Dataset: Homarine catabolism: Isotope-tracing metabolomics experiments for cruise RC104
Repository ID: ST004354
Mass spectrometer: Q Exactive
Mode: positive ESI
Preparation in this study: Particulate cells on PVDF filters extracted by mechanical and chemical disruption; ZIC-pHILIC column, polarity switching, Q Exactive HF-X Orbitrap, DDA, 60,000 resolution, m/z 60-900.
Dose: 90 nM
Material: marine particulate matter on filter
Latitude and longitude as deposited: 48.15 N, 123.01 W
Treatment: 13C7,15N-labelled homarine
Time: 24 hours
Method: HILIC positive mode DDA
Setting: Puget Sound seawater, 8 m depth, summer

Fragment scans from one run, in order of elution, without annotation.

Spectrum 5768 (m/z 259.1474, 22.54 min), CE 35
m/z & rel_int \\
78.943 & 34 \\
82.979 & 34 \\
144.927 & 100 \\
198.952 & 45 \\
207.958 & 45 \\
230.933 & 49 \\
235.951 & 47 \\
254.958 & 52 \\

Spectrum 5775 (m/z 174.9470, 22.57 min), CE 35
m/z & rel_int \\
51.027 & 3 \\
144.938 & 3 \\
172.207 & 3 \\
174.947 & 100 \\

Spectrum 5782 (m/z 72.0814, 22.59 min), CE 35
m/z & rel_int \\
55.055 & 20 \\
56.050 & 1 \\
57.058 & 7 \\
72.081 & 100 \\

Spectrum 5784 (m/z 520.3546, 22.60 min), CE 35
m/z & rel_int \\
59.002 & 70 \\
78.982 & 75 \\
88.878 & 61 \\
91.105 & 75 \\
93.887 & 72 \\
150.041 & 65 \\
190.996 & 63 \\
227.013 & 80 \\
251.046 & 100 \\
268.067 & 66 \\
307.108 & 86 \\
375.757 & 75 \\
387.324 & 70 \\
419.235 & 100 \\
515.103 & 77 \\

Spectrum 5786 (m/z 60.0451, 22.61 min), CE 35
m/z & rel_int \\
60.045 & 100 \\
60.082 & 1 \\

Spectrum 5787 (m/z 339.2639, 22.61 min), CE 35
m/z & rel_int \\
83.086 & 11 \\
94.118 & 7 \\
128.954 & 10 \\
135.037 & 6 \\
158.922 & 6 \\
161.096 & 37 \\
177.128 & 6 \\
180.965 & 6 \\
202.937 & 6 \\
203.107 & 14 \\
204.125 & 7 \\
217.159 & 8 \\
220.134 & 25 \\
234.185 & 39 \\
248.953 & 7 \\
271.763 & 6 \\
272.863 & 10 \\
276.196 & 100 \\
294.912 & 44 \\
312.857 & 11 \\
312.880 & 7 \\
312.910 & 13 \\

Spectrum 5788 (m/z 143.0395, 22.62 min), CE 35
m/z & rel_int \\
63.018 & 2 \\
78.998 & 2 \\
95.050 & 5 \\
97.008 & 21 \\
100.112 & 4 \\
120.024 & 100 \\
138.034 & 10 \\
143.040 & 7 \\

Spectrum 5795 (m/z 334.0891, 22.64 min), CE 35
m/z & rel_int \\
50.004 & 4 \\
87.073 & 4 \\
97.931 & 4 \\
128.954 & 31 \\
207.915 & 4 \\
216.984 & 5 \\
222.912 & 8 \\
270.047 & 6 \\
286.042 & 13 \\
288.058 & 100 \\
292.904 & 9 \\
306.068 & 77 \\
310.915 & 37 \\
311.074 & 13 \\
329.084 & 8 \\

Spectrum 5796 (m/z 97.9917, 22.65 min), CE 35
m/z & rel_int \\
56.966 & 100 \\

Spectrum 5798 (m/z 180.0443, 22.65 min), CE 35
m/z & rel_int \\
53.000 & 2 \\
56.966 & 26 \\
94.006 & 2 \\
97.992 & 16 \\
116.002 & 40 \\
118.143 & 2 \\
134.013 & 100 \\
136.957 & 2 \\
139.018 & 4 \\
152.023 & 26 \\
152.107 & 2 \\
156.987 & 50 \\
157.029 & 10 \\
174.985 & 70 \\
174.998 & 15 \\

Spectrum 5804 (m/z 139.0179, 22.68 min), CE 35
m/z & rel_int \\
56.966 & 100 \\
75.989 & 10 \\
83.004 & 14 \\
84.877 & 11 \\
97.992 & 15 \\
104.082 & 10 \\
108.962 & 10 \\
116.002 & 18 \\
134.013 & 38 \\

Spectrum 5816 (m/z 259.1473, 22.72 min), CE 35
m/z & rel_int \\
50.025 & 31 \\
87.031 & 33 \\
128.123 & 32 \\
204.176 & 36 \\
219.968 & 53 \\
219.981 & 100 \\
234.952 & 34 \\

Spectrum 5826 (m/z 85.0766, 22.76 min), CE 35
m/z & rel_int \\
54.037 & 1 \\
58.066 & 24 \\
68.050 & 9 \\
76.910 & 1 \\
85.077 & 100 \\

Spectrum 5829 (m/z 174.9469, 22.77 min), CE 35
m/z & rel_int \\
63.024 & 2 \\
64.090 & 2 \\
70.066 & 2 \\
79.088 & 2 \\
137.837 & 2 \\
141.972 & 2 \\
159.191 & 3 \\
174.947 & 100 \\

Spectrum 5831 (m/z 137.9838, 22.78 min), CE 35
m/z & rel_int \\
53.901 & 33 \\
54.079 & 31 \\
94.129 & 38 \\
96.958 & 100 \\
114.968 & 43 \\
129.991 & 37 \\

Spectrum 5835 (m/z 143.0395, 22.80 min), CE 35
m/z & rel_int \\
78.998 & 3 \\
95.050 & 4 \\
97.008 & 16 \\
100.113 & 6 \\
120.024 & 100 \\
138.034 & 11 \\
143.040 & 4 \\

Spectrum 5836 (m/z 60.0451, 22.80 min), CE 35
m/z & rel_int \\
60.045 & 100 \\
60.082 & 1 \\

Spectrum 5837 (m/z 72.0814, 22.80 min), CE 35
m/z & rel_int \\
55.055 & 23 \\
56.050 & 1 \\
57.058 & 8 \\
72.081 & 100 \\

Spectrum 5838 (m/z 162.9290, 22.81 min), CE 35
m/z & rel_int \\
55.055 & 4 \\
57.071 & 10 \\
62.983 & 8 \\
83.086 & 3 \\
89.060 & 14 \\
101.096 & 4 \\
105.034 & 6 \\
107.071 & 4 \\
136.950 & 100 \\
154.961 & 4 \\
162.929 & 15 \\

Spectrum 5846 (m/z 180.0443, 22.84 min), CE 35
m/z & rel_int \\
55.068 & 2 \\
56.966 & 21 \\
79.888 & 2 \\
86.878 & 2 \\
86.931 & 2 \\
93.951 & 3 \\
97.992 & 14 \\
116.002 & 39 \\
120.081 & 2 \\
123.914 & 2 \\
134.013 & 100 \\
139.018 & 3 \\
152.023 & 24 \\
155.003 & 2 \\
156.987 & 72 \\
157.028 & 8 \\
174.985 & 75 \\
174.997 & 26 \\

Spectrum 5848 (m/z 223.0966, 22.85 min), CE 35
m/z & rel_int \\
65.958 & 5 \\
95.020 & 6 \\
149.024 & 31 \\
159.136 & 6 \\
164.921 & 9 \\
170.925 & 100 \\
175.165 & 7 \\
177.055 & 14 \\
188.936 & 72 \\
193.940 & 6 \\
194.940 & 8 \\
196.938 & 97 \\
196.966 & 10 \\
196.975 & 9 \\
206.946 & 9 \\
214.948 & 28 \\
216.125 & 60 \\

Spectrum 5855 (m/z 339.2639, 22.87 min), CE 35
m/z & rel_int \\
99.950 & 10 \\
101.884 & 9 \\
153.203 & 9 \\
158.831 & 12 \\
161.096 & 35 \\
203.107 & 13 \\
232.921 & 11 \\
234.185 & 32 \\
248.953 & 16 \\
268.908 & 11 \\
272.863 & 19 \\
272.905 & 12 \\
276.196 & 54 \\
294.912 & 100 \\
312.857 & 32 \\
312.884 & 14 \\
312.910 & 23 \\
315.924 & 12 \\

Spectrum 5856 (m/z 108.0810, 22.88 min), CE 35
m/z & rel_int \\
50.910 & 2 \\
61.366 & 2 \\
67.486 & 3 \\
69.260 & 3 \\
75.605 & 2 \\
79.153 & 3 \\
85.715 & 3 \\
90.488 & 3 \\
90.696 & 3 \\
108.081 & 100 \\

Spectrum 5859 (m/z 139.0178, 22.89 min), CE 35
m/z & rel_int \\
52.907 & 10 \\
56.966 & 100 \\
61.929 & 10 \\
97.992 & 25 \\
104.045 & 9 \\
116.002 & 21 \\
129.171 & 8 \\
134.013 & 25 \\

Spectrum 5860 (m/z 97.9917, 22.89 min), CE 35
m/z & rel_int \\
56.966 & 100 \\

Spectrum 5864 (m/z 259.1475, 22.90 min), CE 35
m/z & rel_int \\
69.996 & 27 \\
86.877 & 26 \\
98.029 & 26 \\
114.843 & 28 \\
127.104 & 36 \\
130.100 & 30 \\
141.048 & 25 \\
144.927 & 57 \\
178.199 & 26 \\
192.814 & 27 \\
219.974 & 100 \\

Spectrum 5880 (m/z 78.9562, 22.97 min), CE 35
m/z & rel_int \\
50.644 & 38 \\
52.333 & 42 \\
57.329 & 40 \\
58.996 & 44 \\
61.534 & 40 \\
63.998 & 100 \\
64.096 & 43 \\
78.956 & 75 \\

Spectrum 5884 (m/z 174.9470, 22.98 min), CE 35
m/z & rel_int \\
60.056 & 2 \\
88.076 & 2 \\
94.882 & 2 \\
100.923 & 2 \\
115.875 & 2 \\
130.933 & 2 \\
134.038 & 2 \\
148.943 & 4 \\
151.977 & 3 \\
153.030 & 2 \\
173.108 & 2 \\
174.947 & 100 \\

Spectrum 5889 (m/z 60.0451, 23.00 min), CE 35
m/z & rel_int \\
60.045 & 100 \\
60.082 & 1 \\

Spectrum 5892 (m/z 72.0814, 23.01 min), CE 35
m/z & rel_int \\
53.039 & 1 \\
55.055 & 23 \\
56.050 & 1 \\
57.058 & 9 \\
72.082 & 100 \\

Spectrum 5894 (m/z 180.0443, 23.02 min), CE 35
m/z & rel_int \\
56.966 & 19 \\
62.958 & 2 \\
97.992 & 12 \\
116.002 & 35 \\
134.013 & 100 \\
134.096 & 3 \\
152.023 & 27 \\
156.987 & 64 \\
157.028 & 10 \\
174.985 & 68 \\
174.998 & 21 \\

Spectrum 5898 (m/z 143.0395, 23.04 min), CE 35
m/z & rel_int \\
60.973 & 2 \\
72.082 & 2 \\
78.998 & 2 \\
95.050 & 4 \\
97.008 & 20 \\
100.113 & 7 \\
120.024 & 100 \\
138.034 & 16 \\
143.040 & 6 \\

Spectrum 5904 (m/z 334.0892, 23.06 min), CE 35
m/z & rel_int \\
128.954 & 20 \\
204.901 & 7 \\
218.893 & 3 \\
222.911 & 9 \\
226.977 & 5 \\
234.994 & 4 \\
270.047 & 5 \\
284.922 & 6 \\
286.041 & 13 \\
288.057 & 100 \\
292.904 & 12 \\
301.213 & 4 \\
304.053 & 8 \\
306.068 & 99 \\
310.914 & 51 \\
311.073 & 10 \\
329.085 & 8 \\

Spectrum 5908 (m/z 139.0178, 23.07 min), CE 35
m/z & rel_int \\
56.966 & 100 \\
97.943 & 8 \\
97.992 & 17 \\
98.097 & 10 \\
113.153 & 7 \\
116.002 & 23 \\
134.013 & 25 \\

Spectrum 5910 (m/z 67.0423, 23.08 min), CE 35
m/z & rel_int \\
52.287 & 76 \\
53.079 & 69 \\
56.671 & 70 \\
59.324 & 83 \\
60.950 & 67 \\
61.299 & 67 \\
63.786 & 68 \\
63.798 & 80 \\
67.042 & 100 \\

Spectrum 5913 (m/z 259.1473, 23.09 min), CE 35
m/z & rel_int \\
58.019 & 32 \\
141.849 & 34 \\
144.927 & 45 \\
170.925 & 40 \\
219.960 & 61 \\
219.973 & 75 \\
235.950 & 39 \\
250.949 & 100 \\

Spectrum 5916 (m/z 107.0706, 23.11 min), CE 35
m/z & rel_int \\
59.016 & 77 \\
73.947 & 76 \\
91.055 & 100 \\

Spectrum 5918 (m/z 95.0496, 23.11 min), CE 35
m/z & rel_int \\
53.039 & 2 \\
67.055 & 2 \\
72.029 & 1 \\
77.039 & 2 \\
77.993 & 1 \\
81.034 & 1 \\
95.050 & 100 \\

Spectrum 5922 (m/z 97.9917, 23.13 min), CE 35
m/z & rel_int \\
56.966 & 100 \\

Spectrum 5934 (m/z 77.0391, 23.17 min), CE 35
m/z & rel_int \\
50.016 & 26 \\
51.024 & 100 \\
53.039 & 16 \\
57.338 & 11 \\
59.283 & 12 \\
61.261 & 13 \\
61.530 & 11 \\
66.426 & 13 \\
66.882 & 12 \\
69.244 & 10 \\
77.039 & 80 \\

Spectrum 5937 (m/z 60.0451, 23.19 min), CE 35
m/z & rel_int \\
60.045 & 100 \\
60.082 & 1 \\

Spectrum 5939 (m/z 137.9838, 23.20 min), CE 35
m/z & rel_int \\
96.958 & 100 \\
126.946 & 39 \\

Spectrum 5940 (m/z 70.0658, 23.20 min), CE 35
m/z & rel_int \\
53.039 & 8 \\
68.050 & 2 \\
70.066 & 100 \\

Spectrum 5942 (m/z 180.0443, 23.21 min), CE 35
m/z & rel_int \\
56.966 & 21 \\
97.992 & 13 \\
116.002 & 32 \\
134.013 & 100 \\
152.023 & 24 \\
156.987 & 45 \\
157.028 & 7 \\
174.985 & 46 \\
174.997 & 16 \\

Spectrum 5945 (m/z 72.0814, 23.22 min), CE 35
m/z & rel_int \\
55.055 & 26 \\
56.050 & 1 \\
57.058 & 8 \\
72.081 & 100 \\

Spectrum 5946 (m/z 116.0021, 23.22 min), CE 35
m/z & rel_int \\
56.043 & 3 \\
56.966 & 21 \\
64.898 & 3 \\
70.066 & 12 \\
72.081 & 100 \\
73.085 & 30 \\
74.938 & 16 \\
76.914 & 3 \\
92.949 & 13 \\
98.097 & 5 \\
110.959 & 7 \\

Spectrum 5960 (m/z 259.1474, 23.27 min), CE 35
m/z & rel_int \\
52.045 & 38 \\
69.910 & 32 \\
114.105 & 31 \\
170.926 & 40 \\
188.936 & 34 \\
202.905 & 34 \\
219.961 & 60 \\
219.973 & 100 \\
229.896 & 38 \\

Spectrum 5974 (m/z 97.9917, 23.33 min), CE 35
m/z & rel_int \\
56.966 & 100 \\

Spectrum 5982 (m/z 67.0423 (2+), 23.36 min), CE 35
m/z & rel_int \\
52.760 & 38 \\
52.961 & 35 \\
61.396 & 38 \\
62.825 & 39 \\
63.779 & 41 \\
67.042 & 100 \\
113.422 & 40 \\
123.669 & 45 \\
131.013 & 38 \\

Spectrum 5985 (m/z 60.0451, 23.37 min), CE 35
m/z & rel_int \\
60.045 & 100 \\
60.082 & 1 \\

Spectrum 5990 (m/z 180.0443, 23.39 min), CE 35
m/z & rel_int \\
56.966 & 13 \\
97.992 & 12 \\
116.002 & 35 \\
134.013 & 100 \\
152.023 & 27 \\
156.987 & 41 \\
157.028 & 7 \\
174.985 & 52 \\
174.998 & 14 \\

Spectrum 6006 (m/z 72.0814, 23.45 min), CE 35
m/z & rel_int \\
55.055 & 25 \\
56.050 & 1 \\
57.058 & 9 \\
72.081 & 100 \\

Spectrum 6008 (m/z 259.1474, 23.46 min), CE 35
m/z & rel_int \\
66.921 & 37 \\
122.833 & 35 \\
184.814 & 31 \\
188.936 & 48 \\
195.971 & 30 \\
219.964 & 62 \\
219.977 & 100 \\
235.969 & 38 \\
243.192 & 32 \\
250.947 & 42 \\

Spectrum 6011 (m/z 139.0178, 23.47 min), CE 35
m/z & rel_int \\
56.966 & 100 \\
78.975 & 11 \\
90.000 & 10 \\
97.992 & 27 \\
111.092 & 14 \\
116.002 & 34 \\
117.154 & 10 \\
133.017 & 11 \\
134.012 & 38 \\

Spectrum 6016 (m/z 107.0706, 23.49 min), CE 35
m/z & rel_int \\
56.757 & 100 \\
60.391 & 89 \\
63.589 & 80 \\
66.153 & 89 \\
66.342 & 91 \\
82.296 & 81 \\
104.288 & 80 \\

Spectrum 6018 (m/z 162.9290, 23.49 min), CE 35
m/z & rel_int \\
55.055 & 4 \\
57.071 & 8 \\
62.983 & 7 \\
89.060 & 13 \\
101.097 & 4 \\
105.034 & 3 \\
107.071 & 4 \\
136.950 & 100 \\
154.960 & 3 \\
162.929 & 15 \\

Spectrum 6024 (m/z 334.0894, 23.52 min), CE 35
m/z & rel_int \\
52.933 & 4 \\
128.954 & 49 \\
212.876 & 4 \\
222.912 & 7 \\
226.974 & 5 \\
270.048 & 6 \\
284.926 & 6 \\
286.042 & 8 \\
288.058 & 100 \\
292.903 & 7 \\
304.052 & 8 \\
306.068 & 90 \\
308.885 & 9 \\
308.902 & 5 \\
310.915 & 47 \\
311.042 & 5 \\
311.074 & 10 \\
329.083 & 6 \\

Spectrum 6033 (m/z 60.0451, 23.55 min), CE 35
m/z & rel_int \\
60.045 & 100 \\
60.082 & 1 \\

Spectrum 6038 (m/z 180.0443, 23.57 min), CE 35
m/z & rel_int \\
56.966 & 14 \\
95.065 & 2 \\
97.992 & 9 \\
103.977 & 2 \\
116.002 & 36 \\
134.013 & 100 \\
136.900 & 2 \\
146.869 & 2 \\
152.023 & 31 \\
156.987 & 33 \\
157.029 & 7 \\
174.985 & 48 \\
174.998 & 11 \\

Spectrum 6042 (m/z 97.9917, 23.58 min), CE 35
m/z & rel_int \\
56.966 & 100 \\

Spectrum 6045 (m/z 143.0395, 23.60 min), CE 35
m/z & rel_int \\
95.050 & 9 \\
97.008 & 19 \\
100.113 & 5 \\
102.014 & 3 \\
105.045 & 3 \\
120.024 & 100 \\
135.132 & 3 \\
138.034 & 14 \\
140.977 & 2 \\
143.040 & 5 \\

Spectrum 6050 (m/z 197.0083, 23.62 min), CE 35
m/z & rel_int \\
63.992 & 2 \\
64.064 & 2 \\
66.885 & 3 \\
85.085 & 3 \\
99.888 & 3 \\
101.054 & 3 \\
132.966 & 44 \\
150.977 & 100 \\
152.965 & 4 \\
168.987 & 29 \\
170.925 & 39 \\
170.975 & 12 \\
172.958 & 3 \\
173.959 & 17 \\
173.993 & 13 \\
174.001 & 51 \\
174.985 & 40 \\
188.936 & 32 \\
188.987 & 3 \\
191.970 & 4 \\
192.003 & 7 \\
192.011 & 6 \\

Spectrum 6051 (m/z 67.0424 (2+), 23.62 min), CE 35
m/z & rel_int \\
52.314 & 61 \\
61.307 & 57 \\
62.296 & 58 \\
67.042 & 100 \\
69.213 & 64 \\
72.177 & 68 \\
78.642 & 76 \\
117.265 & 68 \\
